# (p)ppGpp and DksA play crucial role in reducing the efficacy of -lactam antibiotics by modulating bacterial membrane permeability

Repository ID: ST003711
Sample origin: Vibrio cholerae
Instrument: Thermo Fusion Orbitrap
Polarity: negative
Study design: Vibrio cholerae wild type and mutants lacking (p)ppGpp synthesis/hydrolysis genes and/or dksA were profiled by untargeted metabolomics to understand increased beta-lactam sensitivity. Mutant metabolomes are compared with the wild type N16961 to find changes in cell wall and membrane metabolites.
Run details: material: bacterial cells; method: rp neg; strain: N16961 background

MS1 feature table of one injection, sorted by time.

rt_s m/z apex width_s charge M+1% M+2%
187 192.9288 3.5e4 51 - - -
187 91.2349 7.7e3 11 - - -
187 246.0620 7.6e3 12 - - -
187 214.8926 4.8e3 58 - - -
187 300.9024 3.2e3 16 - - -
187 296.9477 2.7e3 18 - - -
187 250.1450 2.5e3 21 - - -
189 90.9926 1.8e4 30 - - -
189 134.8660 1.5e4 120 - - -
189 91.0130 1.2e4 16 - - -
189 282.8412 6.3e3 21 - - -
189 171.1026 5.3e3 124 - - -
189 330.8994 4.1e3 51 - - -
189 226.9003 3.8e3 12 - - -
189 308.0990 3.5e3 9 - - -
189 365.8892 3.3e3 16 - - -
189 153.8685 3.0e3 21 - - -
191 128.9594 2.4e4 152 - - -
191 335.8911 1.9e4 78 - - -
191 218.0493 1.5e4 11 - - -
191 203.9366 1.2e4 181 - - -
191 241.8991 1.1e4 64 - - -
191 88.0038 1.1e4 173 - - -
191 328.9039 7.4e3 69 - - -
191 167.8366 5.6e3 32 - - -
191 263.9556 4.5e3 71 - - -
191 94.9248 4.4e3 48 - - -
191 168.9489 4.1e3 51 - - -
191 456.8789 3.3e3 42 - - -
191 165.9290 2.7e3 19 - - -
191 337.8882 2.4e3 9 - - -
192 117.0191 3.8e4 9 - - -
192 337.0445 2.0e4 14 - - -
192 187.8735 1.1e4 78 - - -
192 130.9835 1.0e4 76 - - -
192 443.8656 9.3e3 51 - - -
192 76.0119 7.1e3 115 - - -
192 173.1182 4.4e3 23 - - -
192 311.1000 4.3e3 25 - - -
192 177.8447 3.5e3 39 - - -
192 257.9549 3.1e3 37 - - -
192 213.1132 2.8e3 14 - - -
192 112.0402 2.4e3 12 - - -
194 161.8497 1.1e4 62 - - -
194 275.9062 9.7e3 80 - - -
194 153.8998 5.9e3 81 - - -
194 492.8058 5.9e3 48 - - -
194 157.8629 5.5e3 42 - - -
194 446.9061 4.9e3 69 - - -
194 186.9294 4.3e3 80 - - -
194 246.9653 4.1e3 58 - - -
194 240.9289 3.9e3 25 - - -
194 136.8617 3.9e3 48 - - -
194 297.8618 3.4e3 19 - - -
194 388.8741 3.4e3 28 - - -
194 127.0017 3.1e3 23 - - -
194 257.9188 2.9e3 19 - - -
194 463.8961 2.7e3 18 - - -
196 159.8785 7.2e3 65 - - -
196 126.8808 6.4e3 74 - - -
196 248.8872 5.7e3 62 - - -
196 410.0973 5.0e3 9 - - -
196 357.8731 4.6e3 28 - - -
196 165.8438 4.3e3 27 - - -
196 363.8932 3.7e3 44 - - -
196 273.8843 2.7e3 11 - - -
198 371.9011 2.7e4 81 - - -
198 226.9661 1.5e4 83 - - -
198 163.8468 9.2e3 67 - - -
198 375.8437 7.0e3 62 - - -
198 460.8559 4.9e3 46 - - -
198 203.8444 4.1e3 34 - - -
198 469.9132 3.8e3 19 - - -
198 159.8937 3.6e3 14 - - -
198 247.8849 3.5e3 30 - - -
198 374.9068 2.6e3 14 - - -
198 369.8438 2.4e3 14 - - -
198 398.8867 2.3e3 18 - - -
200 91.0141 1.7e4 32 - - -
200 375.8781 1.6e4 78 - - -
200 274.1410 1.1e4 9 - - -
200 152.9784 9.0e3 83 - - -
200 175.9686 8.9e3 120 - - -
200 325.9012 8.8e3 69 - - -
200 125.0355 8.1e3 14 - - -
200 388.8914 6.1e3 96 - - -
200 361.8724 5.9e3 69 - - -
200 102.9333 4.2e3 55 - - -
200 155.0712 4.1e3 34 - - -
200 286.9083 3.3e3 37 - - -
200 304.9139 3.3e3 39 - - -
200 438.8739 3.2e3 30 - - -
200 164.0353 2.6e3 11 - - -
201 488.8287 6.3e3 41 - - -
201 401.9257 6.0e3 51 - - -
201 343.8674 4.5e3 71 - - -
201 462.8787 4.3e3 60 - - -
201 291.8838 3.8e3 55 - - -
201 135.0309 3.6e3 12 - - -
201 220.8452 3.4e3 65 - - -
201 183.9131 3.2e3 21 - - -
201 311.9438 3.1e3 14 - - -
201 95.0248 2.6e3 18 - - -
201 289.8903 2.2e3 11 - - -
203 353.8961 1.7e4 80 - - -
203 175.9594 6.6e3 58 - - -
203 320.8865 6.3e3 58 - - -
203 115.0147 5.5e3 48 - - -
203 191.9317 5.5e3 48 - - -
203 307.8959 4.8e3 78 - - -
203 266.8509 4.7e3 76 - - -
203 186.8976 4.3e3 55 - - -
203 284.8383 4.3e3 34 - - -
203 216.9372 4.0e3 30 - - -
203 324.9427 4.0e3 32 - - -
203 342.8251 3.9e3 64 - - -
203 190.8883 3.9e3 48 - - -
203 258.9521 2.6e3 18 - - -
205 132.8677 3.7e4 18 - - -
205 117.9285 3.4e4 27 - - -
205 146.9233 2.3e4 32 - - -
205 213.0381 2.1e4 9 - - -
205 128.9594 1.9e4 9 - - -
205 127.0399 9.4e3 14 - - -
205 223.8395 7.4e3 85 - - -
205 90.7736 6.2e3 37 - - -
205 289.9733 5.9e3 7 - - -
205 258.8191 5.3e3 58 - - -
205 155.0097 4.9e3 76 - - -
205 387.1146 4.7e3 55 - - -
205 396.8914 4.4e3 80 - - -
205 182.9000 4.4e3 73 - - -
205 94.9948 4.2e3 35 - - -
205 186.9340 3.4e3 44 - - -
205 308.9164 3.1e3 14 - - -
205 147.9389 2.9e3 9 - - -
207 257.0781 3.4e4 11 - - -
207 199.8050 2.2e4 44 - - -
207 209.8338 1.9e4 74 - - -
207 269.8452 7.6e3 48 - - -
207 158.8466 5.9e3 30 - - -
207 124.0402 4.5e3 42 - - -
207 323.9095 4.4e3 67 - - -
207 181.9471 3.9e3 35 - - -
207 112.0038 3.9e3 28 - - -
207 212.8846 3.4e3 37 - - -
207 514.8935 3.2e3 14 - - -
207 360.8577 3.2e3 18 - - -
207 106.9435 2.8e3 30 - - -
207 141.0191 2.3e3 7 - - -
208 221.8425 3.3e4 83 - - -
208 326.9036 1.7e4 78 - - -
208 331.1624 7.3e3 12 - - -
208 370.8865 5.2e3 65 - - -
208 443.8311 4.3e3 57 - - -
208 244.8846 4.1e3 19 - - -
208 85.0293 3.8e3 25 - - -
208 174.8871 3.8e3 21 - - -
208 159.9862 2.9e3 21 - - -
210 127.0148 2.0e4 448 - - -
210 90.9936 1.1e4 21 - - -
210 411.8814 8.3e3 30 - - -
210 367.9067 5.1e3 58 - - -
210 231.9436 4.8e3 78 - - -
210 192.9589 3.4e3 48 - - -
210 160.8926 3.3e3 42 - - -
212 384.8623 4.8e3 62 - - -
212 146.9334 4.1e3 76 - - -
212 158.0457 3.7e3 23 - - -
212 250.9210 3.3e3 28 - - -
212 297.8275 3.2e3 12 - - -
214 117.0191 3.8e4 12 - - -
214 367.0622 2.9e4 7 - - -
214 418.0596 2.0e4 7 - - -
214 340.0431 1.3e4 7 - - -
214 283.0817 9.8e3 7 - - -
214 148.9496 7.2e3 46 - - -
214 687.1081 3.6e3 18 - - -
214 225.9267 3.6e3 44 - - -
214 401.8526 2.3e3 14 - - -
216 242.9437 3.2e4 101 - - -
216 146.9613 1.1e4 12 - - -
216 378.9187 9.1e3 80 - - -
216 365.8889 5.5e3 18 - - -
216 170.0458 5.5e3 9 - - -
216 208.9367 5.0e3 34 - - -
216 264.9346 4.3e3 74 - - -
216 240.9288 3.6e3 21 - - -
216 125.0243 2.8e3 12 - - -
216 344.9792 2.4e3 25 - - -
217 263.0442 2.2e4 7 - - -
217 258.9161 2.2e4 83 - - -
217 90.9930 1.8e4 34 - - -
217 310.9312 1.5e4 80 - - -
217 664.2684 6.5e3 12 - - -
217 88.0120 3.8e3 55 - - -
217 232.9446 3.4e3 27 - - -
217 136.8930 3.0e3 21 - - -
217 249.9641 2.6e3 18 - - -
219 238.9317 9.9e3 67 - - -
219 168.8361 6.5e3 44 - - -
219 533.1741 6.5e3 7 - - -
219 294.9536 5.7e3 65 - - -
219 282.8413 5.2e3 12 - - -
219 511.8530 4.5e3 62 - - -
219 146.9340 3.8e3 12 - - -
219 391.8880 3.7e3 16 - - -
219 223.9021 3.2e3 16 - - -
219 303.8962 3.2e3 42 - - -
219 475.8372 3.1e3 11 - - -
221 267.8481 3.0e4 80 - - -
221 333.9383 1.0e4 39 - - -
221 298.0700 6.8e3 7 - - -
221 253.8269 6.3e3 46 - - -
221 243.9563 4.9e3 76 - - -
221 362.9410 4.3e3 73 - - -
221 116.9207 4.1e3 34 - - -
221 426.0225 3.6e3 11 - - -
221 159.8937 3.0e3 11 - - -
223 306.9193 7.0e3 60 - - -
223 143.8650 6.0e3 76 - - -
223 256.8221 5.8e3 48 - - -
223 213.8732 5.5e3 83 - - -
223 232.9148 5.0e3 83 - - -
223 261.8134 4.7e3 57 - - -
223 195.8551 4.1e3 9 - - -
223 172.9579 3.4e3 32 - - -
223 159.9818 3.0e3 9 - - -
223 357.8732 2.9e3 18 - - -
223 111.0086 2.9e3 12 - - -
224 164.8360 2.6e4 48 - - -
224 259.8163 2.5e4 65 - - -
224 400.0798 2.1e4 7 - - -
224 191.8550 1.6e4 18 - - -
224 170.8708 1.4e4 78 - - -
224 376.0664 1.2e4 7 - - -
224 416.0480 1.2e4 7 - - -
224 90.9955 9.6e3 39 - - -
224 98.0245 8.5e3 319 - - -
224 316.1515 7.6e3 9 - - -
224 700.0778 6.2e3 35 - - -
224 238.1086 5.9e3 32 - - -
224 346.0560 5.4e3 18 - - -
224 186.8976 4.2e3 12 - - -
226 230.0283 3.3e4 7 - - -
226 289.9732 2.9e4 7 - - -
226 307.8906 1.7e4 76 - - -
226 170.8331 1.3e4 32 - - -
226 99.0450 9.9e3 12 - - -
226 230.0671 9.8e3 7 - - -
226 141.8680 9.4e3 69 - - -
226 317.8306 9.3e3 78 - - -
226 185.8656 9.2e3 16 - - -
226 551.5842 7.1e3 14 - - -
226 172.8301 6.5e3 12 - - -
226 169.8336 5.9e3 58 - - -
226 199.8869 5.8e3 74 - - -
226 179.0349 5.6e3 34 - - -
226 327.8594 4.8e3 78 - - -
228 191.9462 2.7e4 51 - - -
228 689.0880 2.1e4 21 1 22 -
228 535.6177 1.4e4 9 - - -
228 172.8678 8.6e3 78 - - -
228 188.9331 8.6e3 94 - - -
228 156.0301 3.5e3 16 - - -
230 207.9187 2.3e4 101 - - -
230 316.9481 2.1e4 78 - - -
230 112.9991 1.7e4 230 - - -
230 185.0455 1.3e4 9 - - -
230 265.9508 1.1e4 60 - - -
230 259.9339 1.1e4 80 - - -
230 170.9442 7.4e3 5 - - -
230 114.9897 7.0e3 133 - - -
230 178.0873 4.4e3 30 - - -
230 181.9174 4.0e3 30 - - -
230 246.9653 3.3e3 11 - - -
231 313.0922 2.8e4 7 - - -
231 551.0826 1.5e4 11 - - -
231 141.0192 3.0e3 18 - - -
233 351.0349 2.5e4 9 - - -
233 327.0294 2.0e4 9 - - -
233 471.0356 1.2e4 7 - - -
233 385.1077 1.0e4 9 - - -
233 467.0822 1.0e4 11 - - -
233 68.9956 8.4e3 14 - - -
233 140.0352 2.8e3 12 - - -
235 366.9986 9.3e3 7 - - -
235 357.1054 9.3e3 7 - - -
235 336.0583 7.6e3 7 - - -
237 572.6247 3.7e4 7 - - -
237 666.1726 1.2e4 5 - - -
237 593.1562 7.8e3 9 - - -
237 359.1574 4.6e3 19 - - -
239 640.1348 3.2e4 7 - - -
239 412.0425 2.5e4 7 - - -
239 366.0459 2.0e4 7 - - -
239 376.0665 1.7e4 9 - - -
239 428.0158 1.6e4 7 - - -
239 342.0402 1.3e4 7 - - -
239 396.0650 1.1e4 7 - - -
239 351.0684 8.7e3 14 - - -
240 664.2687 3.3e4 5 - - -
240 486.0469 1.6e4 7 - - -
240 476.9894 1.1e4 7 - - -
240 258.1462 8.2e3 11 - - -
240 617.2257 3.2e3 32 - - -
242 603.6614 3.6e4 19 1 19 -
242 465.0399 1.9e4 16 2 59 -
242 185.0455 1.4e4 7 - - -
242 931.0872 9.6e3 18 1 33 -
242 141.8680 8.8e3 65 - - -
242 260.9164 7.7e3 25 - - -
242 123.9463 6.9e3 51 - - -
242 191.9295 4.9e3 27 - - -
242 242.8877 3.8e3 11 - - -
244 132.8677 3.3e4 94 - - -
244 267.8481 2.6e4 27 - - -
244 217.8656 2.4e4 19 - - -
244 252.9164 2.4e4 71 - - -
244 134.8647 2.1e4 184 - - -
244 900.1581 1.9e4 16 1 34 -
244 90.9927 1.9e4 21 - - -
244 216.0514 1.4e4 25 - - -
244 243.8995 1.4e4 21 - - -
244 197.9024 1.3e4 27 - - -
244 91.2349 6.3e3 69 - - -
244 144.9432 6.2e3 241 - - -
244 209.9491 5.9e3 21 - - -
244 171.1026 5.7e3 34 - - -
244 922.1397 5.1e3 7 - - -
244 189.8706 4.5e3 16 - - -
244 225.9267 4.2e3 14 - - -
244 396.8914 4.1e3 21 - - -
244 145.9416 3.8e3 16 - - -
244 401.8523 3.5e3 12 - - -
244 449.5756 3.5e3 9 - - -
246 225.8974 3.4e4 73 - - -
246 303.9137 2.2e4 177 - - -
246 257.9138 1.8e4 122 - - -
246 236.9296 1.7e4 97 - - -
246 199.8050 1.3e4 19 - - -
246 179.9362 1.1e4 67 - - -
246 163.9413 1.0e4 27 - - -
246 307.8562 9.6e3 67 - - -
246 187.1088 9.4e3 9 - - -
246 136.8629 8.9e3 9 - - -
246 241.8992 8.0e3 12 - - -
246 277.8769 7.9e3 57 - - -
246 201.9061 7.3e3 149 - - -
246 127.8701 6.8e3 21 - - -
246 203.9367 6.7e3 115 - - -
246 163.8972 6.3e3 23 - - -
246 187.8735 6.3e3 23 - - -
246 163.8468 6.2e3 14 - - -
246 226.9093 5.2e3 19 - - -
246 316.8747 4.9e3 19 - - -
246 102.9333 3.8e3 16 - - -
246 192.9589 3.6e3 32 - - -
246 137.8989 3.3e3 14 - - -
247 502.6317 2.6e4 7 - - -
247 371.9011 2.2e4 27 - - -
247 188.0928 2.1e4 5 - - -
247 312.0952 1.7e4 7 - - -
247 466.0871 1.3e4 7 - - -
247 353.8962 1.1e4 23 - - -
247 103.9200 9.0e3 138 - - -
247 129.9362 8.7e3 48 - - -
247 327.9213 7.4e3 16 - - -
247 195.9679 6.1e3 35 - - -
247 223.8396 5.9e3 25 - - -
247 164.9474 5.0e3 53 - - -
247 292.9090 4.3e3 46 - - -
247 297.9007 3.5e3 12 - - -
249 207.9186 2.2e4 257 - - -
249 228.9603 1.9e4 165 - - -
249 185.0567 1.5e4 7 - - -
249 146.9614 1.4e4 16 - - -
249 394.8910 1.4e4 23 - - -
249 662.2168 1.4e4 9 - - -
249 125.8731 1.1e4 18 - - -
249 316.1516 1.0e4 7 - - -
249 185.8656 9.8e3 25 - - -
249 143.8650 6.2e3 69 - - -
249 229.9373 5.4e3 50 - - -
249 384.8623 5.0e3 19 - - -
249 153.8998 5.0e3 21 - - -
249 614.6522 4.8e3 12 - - -
249 167.8366 4.6e3 14 - - -
249 240.9029 4.5e3 14 - - -
249 424.8184 4.4e3 16 - - -
249 257.9550 4.2e3 11 - - -
249 361.8723 4.1e3 16 - - -
249 213.8732 3.8e3 12 - - -
249 307.8959 3.6e3 12 - - -
249 507.8762 3.6e3 18 - - -
249 365.8888 3.3e3 18 - - -
251 221.8425 3.1e4 27 - - -
251 233.9308 2.4e4 113 - - -
251 192.9288 2.3e4 50 - - -
251 288.1567 2.3e4 11 - - -
